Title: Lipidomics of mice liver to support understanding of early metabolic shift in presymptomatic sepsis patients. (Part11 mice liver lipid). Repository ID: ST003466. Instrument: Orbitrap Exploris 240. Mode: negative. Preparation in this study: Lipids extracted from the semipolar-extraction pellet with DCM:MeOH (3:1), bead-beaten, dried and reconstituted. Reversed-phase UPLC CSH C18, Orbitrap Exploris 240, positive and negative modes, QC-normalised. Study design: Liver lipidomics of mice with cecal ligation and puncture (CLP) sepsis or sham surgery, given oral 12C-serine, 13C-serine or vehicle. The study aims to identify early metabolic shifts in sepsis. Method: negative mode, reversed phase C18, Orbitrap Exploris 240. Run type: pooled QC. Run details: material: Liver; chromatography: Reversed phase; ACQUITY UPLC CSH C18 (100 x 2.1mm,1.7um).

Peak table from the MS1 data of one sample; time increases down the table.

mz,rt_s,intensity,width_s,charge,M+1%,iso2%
597.304,400,3.3e5,6,-,-,-
219.845,400,2.1e5,6,-,-,-
1019.201,400,1.6e5,5,1,59,-
221.842,400,1.6e5,5,-,-,-
1096.220,401,2.7e5,5,1,85,60
593.334,401,1.6e5,5,-,-,-
249.978,402,1.0e6,3,-,-,-
235.926,402,6.9e5,3,-,-,-
239.949,402,4.9e5,3,-,-,-
815.554,402,3.9e5,7,1,49,-
225.897,402,3.8e5,8,-,-,-
231.932,402,3.4e5,4,-,-,-
215.869,402,3.1e5,7,-,-,-
966.103,402,2.6e5,3,1,86,94
877.524,402,2.1e5,6,-,-,-
1080.142,402,1.6e5,4,-,-,-
221.025,402,1.2e6,29,-,-,-
977.133,402,3.5e5,12,1,88,-
954.123,402,3.3e5,11,-,-,-
387.097,402,2.2e5,12,-,-,-
981.227,402,1.7e5,9,1,81,70
789.143,402,1.4e5,15,-,-,-
931.140,403,3.9e5,7,-,-,-
955.121,403,3.4e5,12,-,-,-
970.494,403,3.2e5,14,1,41,-
934.129,403,3.0e5,14,1,82,60
855.131,403,1.8e5,5,1,42,-
744.139,404,2.2e5,12,-,-,-
976.131,404,4.6e5,12,-,-,-
864.163,404,3.5e5,6,1,84,44
240.059,404,3.4e5,12,-,-,-
984.540,404,2.0e5,12,-,-,-
313.078,405,1.3e6,14,1,28,13
981.521,405,1.2e6,12,-,-,-
712.492,405,5.2e5,7,1,42,-
805.193,405,3.9e5,7,1,45,31
745.116,405,3.0e5,5,-,-,-
868.551,405,2.4e5,22,-,-,-
747.115,405,2.3e5,5,1,56,-
1050.511,405,1.9e5,14,-,-,-
902.522,406,7.7e5,12,-,-,-
803.194,406,6.1e5,8,-,-,-
964.540,406,3.7e5,11,1,69,-
746.119,406,2.8e5,6,-,-,-
843.534,406,2.3e5,12,-,-,-
224.028,406,2.2e5,14,-,-,-
909.553,406,5.7e5,6,1,47,14
655.066,406,4.0e5,7,1,68,67
491.359,406,2.8e5,16,-,-,-
241.056,406,2.5e5,14,-,-,-
996.493,406,2.1e5,7,1,54,74
377.273,406,1.6e5,25,-,-,-
956.121,406,1.6e5,10,-,-,-
608.330,406,1.6e5,8,-,-,-
493.242,407,9.7e5,29,-,-,-
804.197,407,5.1e5,6,-,-,-
743.138,407,2.7e5,15,-,-,-
979.129,407,2.0e5,10,-,-,-
299.026,407,1.5e5,8,-,-,-
790.544,407,1.5e5,9,-,-,-
1027.142,407,1.4e5,10,-,-,-
840.531,408,1.2e6,12,1,56,46
445.084,408,2.0e5,12,1,34,-
1002.510,408,1.9e5,21,-,-,-
225.025,408,1.7e5,14,-,-,-
1028.142,408,1.5e5,10,1,90,-
806.495,408,1.8e5,11,1,61,-
801.126,409,9.6e5,8,1,76,-
297.047,409,7.2e5,13,1,18,-
607.328,409,3.5e5,22,-,-,-
891.176,409,3.4e5,8,1,74,-
903.525,409,3.3e5,12,1,63,-
1111.480,409,1.6e5,14,-,-,-
985.541,409,1.6e5,10,-,-,-
639.037,410,1.6e5,9,-,-,-
371.066,410,6.0e5,11,1,41,22
875.144,410,5.5e5,10,1,79,-
850.112,410,4.9e5,7,1,78,46
867.550,410,4.5e5,20,-,-,-
934.521,410,4.2e5,11,1,79,-
982.524,410,4.0e5,13,1,32,-
1055.533,410,2.0e5,13,1,61,-
1041.485,410,1.8e5,12,-,-,-
1109.476,410,1.5e5,6,-,-,-
1064.483,410,1.5e5,23,1,77,-
1048.504,411,7.8e5,14,1,62,-
986.534,411,7.8e5,13,1,52,23
849.110,411,5.3e5,8,-,-,-
908.518,411,3.7e5,14,-,-,-
1110.475,411,3.0e5,13,-,-,-
1038.483,411,1.9e5,14,1,58,73
965.157,411,1.8e5,5,-,-,-
976.506,411,1.7e5,12,-,-,-
814.560,412,4.4e5,12,-,-,-
1116.493,412,2.8e5,15,1,78,35
1147.092,412,2.5e5,8,1,71,-
1178.463,412,2.2e5,8,-,-,-
750.530,412,2.2e5,7,1,56,-
1054.523,412,1.9e5,5,-,-,-
1040.077,412,2.5e5,7,-,-,-
1056.045,412,2.3e5,6,-,-,-
1145.093,412,2.1e5,7,1,99,-
910.514,412,1.6e5,7,1,56,-
929.131,413,7.8e5,7,1,89,102
956.151,414,3.9e5,7,-,-,-
957.152,414,3.9e5,6,1,78,46
950.176,414,3.7e5,22,-,-,-
966.102,414,2.0e5,22,1,88,96
720.150,414,1.7e5,9,-,-,-
721.147,414,1.7e5,12,1,55,38
799.138,414,2.7e5,16,1,81,-
1055.046,414,2.0e5,7,-,-,-
1057.044,414,1.6e5,8,1,78,-
1028.051,415,2.8e5,5,1,89,98
1038.079,415,2.7e5,7,1,101,-
215.868,415,1.4e5,15,-,-,-
252.997,416,2.6e5,17,-,-,-
271.007,416,1.9e5,18,-,-,-
1081.166,417,3.0e5,13,1,97,-
1003.151,417,1.6e5,10,-,-,-
256.955,418,1.5e6,19,-,-,-
782.637,418,5.5e5,9,1,48,15
346.018,418,4.5e5,26,-,-,-
1083.156,418,3.5e5,14,1,85,66
494.245,418,2.9e5,28,-,-,-
951.176,418,1.8e5,21,1,53,-
1027.231,418,1.5e5,7,1,100,96
1095.219,418,1.5e5,8,1,92,108
967.173,419,8.6e5,14,-,-,-
968.174,419,8.4e5,13,1,81,56
299.002,419,7.2e5,19,-,-,-
866.547,419,4.3e5,9,-,-,-
1012.550,419,3.6e5,12,-,-,-
204.974,419,2.3e5,18,-,-,-
1005.151,419,2.1e5,12,1,56,-
928.538,419,2.1e5,10,1,72,-
923.130,419,1.8e5,8,-,-,-
1142.510,419,1.5e5,10,-,-,-
1030.168,419,1.5e5,10,-,-,-
960.536,419,1.5e5,7,1,86,43
944.563,419,1.2e6,10,1,56,20
877.124,419,1.1e6,15,1,83,76
1006.533,419,6.4e5,10,1,62,22
924.131,419,1.9e5,5,1,81,39
1136.492,419,1.5e5,9,1,44,23
1004.151,419,1.5e5,12,-,-,-
1074.521,420,3.9e5,11,1,50,21
918.481,420,3.1e5,8,1,55,19
228.960,420,2.3e5,20,-,-,-
893.565,420,1.5e5,10,1,57,-
254.957,420,1.5e5,15,-,-,-
924.498,421,1.9e5,10,1,58,-
1013.554,421,1.8e5,11,-,-,-
856.511,421,4.5e5,9,1,53,17
986.470,421,2.0e5,9,1,56,36
306.937,421,1.4e5,22,-,-,-
221.842,423,2.4e5,16,-,-,-
871.184,423,2.0e5,11,1,63,-
750.506,423,1.9e5,8,1,43,-
829.150,423,1.5e5,8,1,83,60
341.049,423,4.0e5,22,-,-,-
219.845,424,3.9e5,16,-,-,-
873.157,424,2.7e5,18,1,78,-
958.072,424,1.5e5,5,1,58,-
205.840,425,1.5e5,15,-,-,-
712.492,425,2.1e5,9,-,-,-
242.943,427,4.0e5,20,-,-,-
310.931,427,2.3e5,12,-,-,-
931.202,427,2.1e5,7,1,89,-
372.901,427,1.9e5,20,-,-,-
888.060,428,6.1e5,5,1,60,66
886.060,428,4.7e5,5,1,61,-
288.936,428,2.4e5,20,1,20,-
906.118,429,1.4e6,8,1,71,84
304.914,429,8.4e5,20,1,7,-
844.532,429,4.2e5,7,1,59,14
933.130,429,4.2e5,7,1,79,74
440.889,429,2.5e5,11,-,-,-
906.502,429,2.4e5,6,1,44,-
946.071,429,1.8e5,7,1,83,107
378.918,429,1.6e5,9,-,-,-
508.876,429,1.5e5,7,-,-,-
859.198,429,1.0e6,7,1,77,73
854.140,429,3.1e5,7,1,78,61
790.539,429,2.6e5,7,1,54,-
901.246,430,3.9e5,7,1,68,49
956.102,430,2.3e5,7,1,74,91
920.169,430,1.9e5,7,1,60,74
974.488,430,1.4e5,7,1,49,-
937.176,431,5.8e5,7,1,80,73
815.232,431,3.9e5,7,1,74,49
904.126,431,1.5e5,6,1,85,-
916.146,431,7.1e5,7,1,68,58
931.148,431,3.4e5,6,1,74,-
853.134,431,2.4e5,8,-,-,-
863.161,432,9.1e5,7,1,84,77
1083.495,432,4.2e5,5,1,53,21
1021.523,432,3.7e5,5,1,68,19
943.506,432,2.0e5,5,1,36,35
1005.496,432,1.8e5,4,-,-,-
